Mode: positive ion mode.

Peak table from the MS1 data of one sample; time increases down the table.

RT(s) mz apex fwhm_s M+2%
354 185.994 1.9e1 6 -
354 110.021 1.6e1 8 -
354 250.987 9.0e0 4 -
354 102.015 5.1e0 4 -
355 171.151 1.3e1 6 -
355 358.153 3.7e1 5 -
355 201.012 3.0e1 6 -
355 171.999 1.5e1 3 -
356 107.074 6.1e0 6 -
356 159.967 7.4e0 4 -
357 111.519 7.1e0 3 -
358 685.212 6.1e0 5 -
359 186.967 3.0e1 4 -
359 140.997 7.0e0 4 -
360 155.003 4.3e1 8 -
360 110.025 1.7e1 15 -
360 186.962 2.4e1 3 -
360 159.973 1.6e1 3 -
360 111.992 1.6e1 4 -
360 143.968 1.2e1 4 -
360 140.967 5.1e0 3 -
361 169.985 1.5e1 7 -
361 138.985 1.0e1 6 -
362 130.972 4.3e1 27 -
362 699.207 3.2e1 3 -
363 775.206 1.7e1 4 -
363 599.121 9.1e0 4 -
363 145.936 7.1e0 9 -
363 110.525 4.1e0 5 -
364 659.210 3.0e1 6 -
364 112.021 2.6e1 21 -
364 111.526 1.2e1 4 -
364 121.124 5.1e0 8 -
364 775.228 2.0e1 3 -
365 201.012 2.8e1 7 -
365 353.090 1.3e1 6 -
365 671.200 1.3e1 4 -
365 749.230 8.1e0 5 -
366 155.008 3.6e1 3 -
367 630.137 1.3e1 3 -
367 112.966 1.5e1 4 -
367 117.958 8.1e0 4 -
368 111.987 2.0e1 27 -
368 331.082 9.5e0 7 -
368 102.135 5.1e0 5 -
369 155.005 2.8e1 3 -
370 126.961 7.1e0 6 -
370 115.970 1.7e1 7 -
370 151.953 6.1e0 4 -
372 172.006 9.1e0 5 -
373 329.080 4.1e0 4 -
373 244.994 4.1e0 6 -
374 128.956 4.5e1 4 -
374 243.901 4.1e0 5 -
374 275.889 4.1e0 3 -
375 139.997 7.7e0 4 -
375 107.076 4.7e0 7 -
375 186.967 3.4e1 7 -
376 185.986 2.1e1 8 -
376 287.065 4.3e1 3 -
376 110.021 2.2e1 7 -
376 690.224 1.2e1 7 -
376 331.087 1.1e1 3 -
376 142.964 7.2e0 7 -
377 110.526 5.1e0 6 -
377 161.140 1.0e1 3 -
378 153.014 5.1e0 7 -
378 143.962 1.5e1 2 -
379 112.021 3.1e1 19 -
380 201.018 2.3e1 6 -
380 669.190 1.8e1 2 -
380 155.997 6.1e0 4 -
382 101.512 4.1e0 5 -
383 442.276 1.1e1 3 -
383 201.014 2.0e1 3 -
383 600.340 9.1e0 6 -
383 100.013 8.1e0 10 -
384 255.220 2.8e1 3 -
384 115.971 2.2e1 7 -
384 139.971 8.1e0 5 -
385 159.969 1.1e1 4 -
385 112.523 5.1e0 4 -
385 140.961 4.5e0 4 -
386 117.965 8.1e0 6 -
386 171.155 6.1e0 5 -
386 155.009 3.4e1 6 -
387 102.016 6.1e0 8 -
387 155.005 3.9e1 13 -
387 419.109 2.5e1 3 -
387 729.214 1.9e1 3 -
387 111.523 1.1e1 6 -
387 130.019 9.1e0 4 -
388 143.964 1.3e1 3 -
388 171.999 1.3e1 5 -
388 186.961 3.1e1 6 -
389 186.965 2.5e1 6 -
390 112.021 2.6e1 9 -
391 182.987 3.0e1 8 -
391 102.093 2.2e1 9 -
391 142.969 1.3e1 10 -
391 149.951 7.7e0 4 -
391 111.529 7.1e0 3 -
391 112.517 6.1e0 4 -
392 102.036 6.4e0 3 -
392 110.021 2.2e1 13 -
393 178.988 5.1e0 3 -
394 241.890 1.0e1 7 -
394 182.992 2.7e1 5 -
394 158.010 9.1e0 3 -
395 110.523 6.1e0 7 -
396 549.322 2.6e1 3 -
396 100.510 1.4e1 4 -
396 202.022 4.1e0 4 -
396 112.961 8.1e0 5 -
397 114.977 1.1e1 5 -
397 117.963 7.1e0 5 -
397 100.021 4.1e0 4 -
398 111.525 7.1e0 8 -
398 155.005 4.3e1 4 -
398 112.017 2.0e1 2 -
398 149.954 1.3e1 4 -
398 158.005 9.5e0 4 -
400 115.967 1.4e1 6 -
400 112.967 1.1e1 8 -
400 341.147 4.1e0 4 -
401 102.094 2.8e1 17 -
401 102.517 5.1e0 3 -
402 159.970 1.0e1 7 -
402 129.960 6.1e0 2 -
402 303.904 5.1e0 3 -
402 153.022 6.1e0 4 -
403 201.018 3.2e1 10 -
404 111.985 2.0e1 5 -
404 100.016 6.1e0 5 -
404 155.008 4.2e1 6 -
405 201.013 2.2e1 10 -
405 199.998 7.1e0 5 -
406 185.001 8.1e0 5 -
409 102.097 2.5e1 15 -
410 143.966 1.4e1 5 -
410 112.970 1.1e1 4 -
410 113.023 5.1e0 3 -
411 100.011 5.9e0 6 -
411 185.990 1.9e1 4 -
413 131.970 5.3e0 4 -
414 172.000 1.0e1 5 -
414 111.527 8.1e0 4 -
415 186.968 3.0e1 6 -
415 100.513 1.7e1 22 -
416 185.993 2.0e1 3 -
416 110.023 2.5e1 26 -
416 112.524 9.1e0 3 -
417 155.007 3.7e1 5 -
417 112.020 3.2e1 21 -
418 186.959 2.9e1 5 -
418 599.315 2.7e1 3 -
418 243.889 4.1e0 4 -
418 115.969 1.7e1 6 -
419 557.174 1.2e1 5 -
419 109.024 4.1e0 5 -
419 241.899 1.2e1 3 -
420 112.527 5.1e0 4 -
420 139.993 1.7e1 4 -
420 114.976 9.5e0 4 -
421 186.966 3.4e1 5 -
421 130.021 6.1e0 5 -
421 117.962 8.1e0 3 -
422 111.524 1.1e1 10 -
422 159.972 1.4e1 4 -
422 165.990 7.1e0 3 -
423 426.033 6.1e0 6 -
423 130.969 3.6e1 9 -
423 158.009 1.8e1 5 -
423 234.032 5.1e0 3 -
424 155.001 4.1e1 5 -
424 111.989 1.8e1 7 -
424 100.515 1.3e1 4 -
425 182.992 2.7e1 11 -
425 169.980 1.5e1 6 -
425 126.960 8.1e0 4 -
425 102.095 2.5e1 5 -
426 155.005 3.7e1 12 -
426 145.928 5.1e0 3 -
427 301.077 3.7e1 6 -
427 195.595 4.1e0 2 -
427 269.184 4.1e0 5 -
427 213.157 3.6e1 3 -
427 708.385 3.1e1 3 -
428 307.098 4.5e1 4 -
428 257.200 4.4e1 4 -
428 679.449 4.3e1 2 -
428 267.071 3.8e1 6 -
428 585.428 1.8e1 3 -
428 424.167 1.8e1 3 -
428 680.444 1.6e1 3 -
428 362.144 1.6e1 5 -
428 239.183 1.5e1 5 -
428 177.136 4.4e1 3 -
428 374.304 3.4e1 5 -
428 732.343 6.5e0 3 -
429 621.441 1.6e1 3 -
429 361.299 9.1e0 8 -
429 147.125 8.1e0 3 -
429 112.967 1.2e1 4 -
430 139.998 1.2e1 2 -
430 223.138 7.1e0 5 -
430 360.287 3.9e1 4 -
430 367.190 2.9e1 3 -
430 194.583 7.5e0 7 -
431 497.159 2.6e1 5 -
431 186.964 2.8e1 6 -
432 107.087 1.4e1 4 -
432 661.288 3.2e1 5 -
433 100.511 1.6e1 5 -
434 185.994 1.4e1 9 -
434 182.991 3.1e1 4 -
436 115.969 1.6e1 10 -
436 143.958 9.7e0 5 -
436 125.985 7.1e0 4 -
436 100.515 1.5e1 6 -
436 101.074 4.1e0 6 -
437 112.963 1.0e1 3 -
437 303.895 9.1e0 5 -
438 169.985 1.6e1 13 -
438 467.288 4.1e0 3 -
438 110.023 2.4e1 25 -
438 276.216 4.1e0 4 -
439 143.964 2.0e1 6 -
439 111.988 1.9e1 3 -
440 110.518 4.1e0 4 -
440 185.994 1.9e1 3 -
441 111.528 1.5e1 5 -
441 155.984 9.4e0 4 -
441 102.014 4.1e0 9 -
442 182.990 4.2e1 13 -
442 432.127 7.1e0 5 -
442 112.523 5.1e0 5 -
443 112.021 3.3e1 32 -
443 102.095 2.8e1 34 -
443 100.512 2.0e1 7 -
444 111.985 2.0e1 8 -
444 184.992 1.6e1 4 -
444 158.007 1.7e1 5 -
445 127.968 5.1e0 4 -
445 159.978 1.1e1 3 -
446 401.181 6.1e0 4 -
446 112.970 8.1e0 4 -
447 113.021 1.2e1 5 -
447 183.966 5.1e0 5 -
447 107.075 6.1e0 5 -
448 155.002 3.6e1 6 -
448 112.518 6.1e0 2 -
449 114.972 9.1e0 4 -
451 117.969 8.3e0 6 -
451 143.966 1.1e1 7 -
452 407.182 1.1e1 2 -
452 102.011 5.1e0 3 -
452 712.426 2.9e1 4 -
452 384.176 1.8e1 6 -
453 683.475 4.1e1 5 -
453 596.308 1.5e1 4 -
453 264.078 8.4e0 3 -
453 135.123 2.8e1 4 -
453 133.106 2.7e1 4 -
453 489.366 2.1e1 3 -
453 481.333 2.0e1 5 -
453 131.086 1.1e1 4 -
453 121.109 9.1e0 7 -
454 151.118 2.1e1 4 -
454 426.188 2.0e1 4 -
454 351.156 7.2e0 6 -
454 102.036 6.7e0 3 -
454 177.133 4.1e1 2 -
454 130.009 5.1e0 5 -
455 427.156 6.1e0 4 -
455 376.318 3.0e1 7 -
456 139.967 1.3e1 5 -
456 115.964 1.1e1 6 -
456 126.969 5.1e0 7 -
456 389.175 2.7e1 4 -
456 196.146 2.4e1 5 -
457 145.930 1.1e1 4 -
457 128.954 3.3e1 6 -
457 107.092 7.2e0 5 -
458 213.157 3.2e1 6 -
459 271.095 2.6e1 7 -
459 177.130 2.0e1 3 -
459 201.018 2.4e1 7 -
459 137.136 2.3e1 2 -
459 119.089 1.8e1 5 -
459 602.344 1.3e1 4 -
459 105.076 1.2e1 4 -
459 123.122 4.1e0 6 -
460 201.012 2.5e1 8 -
460 111.522 1.2e1 6 -
460 111.081 1.0e1 3 -
460 384.170 7.3e0 5 -
461 135.121 1.9e1 3 -
461 596.319 1.0e1 4 -
461 156.979 9.1e0 4 -
461 165.141 5.1e0 5 -
461 143.964 1.1e1 6 -
462 175.078 6.1e0 4 -
462 142.968 9.1e0 5 -
464 112.970 1.2e1 4 -
464 114.975 1.1e1 4 -
465 158.009 1.6e1 4 -
466 135.130 1.1e1 2 -
466 328.148 8.1e0 6 -
466 102.017 7.1e0 11 -
466 121.111 5.6e0 3 -
466 552.336 4.1e0 4 -
466 149.138 5.1e0 2 -
466 266.099 4.1e0 3 -
467 115.083 5.1e0 3 -
467 149.030 5.1e0 6 -
467 117.966 8.1e0 4 -
467 204.967 4.1e0 3 -
468 199.183 5.1e0 4 -
469 156.971 8.1e0 4 -
469 153.965 6.1e0 5 -
470 145.934 1.4e1 8 -
470 275.206 7.1e0 4 -
470 101.968 4.1e0 5 -
471 130.973 4.2e1 31 -
471 186.965 3.8e1 14 -
471 112.966 1.5e1 3 -
472 128.958 4.5e1 7 -
472 241.894 1.8e1 8 -
472 111.518 9.1e0 3 -
473 128.954 3.9e1 8 -
473 182.989 3.7e1 14 -
473 257.238 2.9e1 6 -
473 185.990 2.1e1 4 -
473 680.265 1.5e1 4 -
473 172.005 8.2e0 9 -
473 617.272 6.1e0 3 -
473 531.308 3.8e1 3 -
473 636.249 2.0e1 4 -
473 682.286 1.0e1 4 -
473 312.130 7.2e0 4 -
474 639.252 2.9e1 10 -
474 299.251 1.4e1 4 -
474 302.271 1.3e1 2 -
474 112.521 7.1e0 7 -
475 155.002 4.0e1 3 -
475 568.329 3.1e1 6 -
475 565.321 1.0e1 3 -
475 143.962 1.0e1 4 -
475 637.234 8.1e0 4 -
475 155.976 4.1e0 6 -
475 137.992 5.1e0 4 -
475 131.970 4.1e0 3 -
476 139.988 1.9e1 7 -
476 258.897 1.4e1 6 -
477 155.006 4.4e1 3 -
477 182.984 3.7e1 5 -
477 102.133 6.1e0 6 -
478 185.989 2.0e1 4 -
479 273.220 6.1e0 4 -
479 187.969 4.1e0 5 -
479 156.009 8.1e0 3 -
480 638.252 3.4e1 5 -
480 241.890 1.8e1 6 -
480 283.247 1.3e1 5 -
480 159.978 1.0e1 3 -
480 126.968 8.1e0 5 -
481 636.239 1.1e1 6 -
481 640.247 8.1e0 4 -
481 100.014 7.1e0 5 -
481 201.017 3.3e1 21 -
482 102.035 6.2e0 5 -
482 114.979 6.1e0 4 -
483 236.945 7.1e0 5 -
484 547.310 8.1e0 5 -
484 301.261 3.3e1 3 -
485 112.518 8.1e0 4 -
485 169.989 1.0e1 6 -
485 140.958 5.1e0 4 -
486 159.970 1.4e1 6 -
487 172.001 1.1e1 4 -
488 110.024 2.3e1 5 -
489 186.961 3.3e1 6 -
489 236.934 4.8e0 3 -
491 156.971 9.1e0 5 -
491 147.972 8.1e0 3 -
491 117.966 7.1e0 6 -
491 107.076 5.1e0 5 -
492 102.095 2.5e1 6 -
492 169.981 1.7e1 4 -
492 155.973 5.1e0 4 -
492 112.515 4.1e0 3 -
492 201.013 3.4e1 9 -
492 144.990 5.1e0 5 -
493 129.963 5.1e0 4 -
494 117.966 7.1e0 6 -
494 110.022 3.2e1 47 -
495 155.003 3.8e1 5 -
495 142.964 1.2e1 8 -
497 182.991 3.7e1 24 -
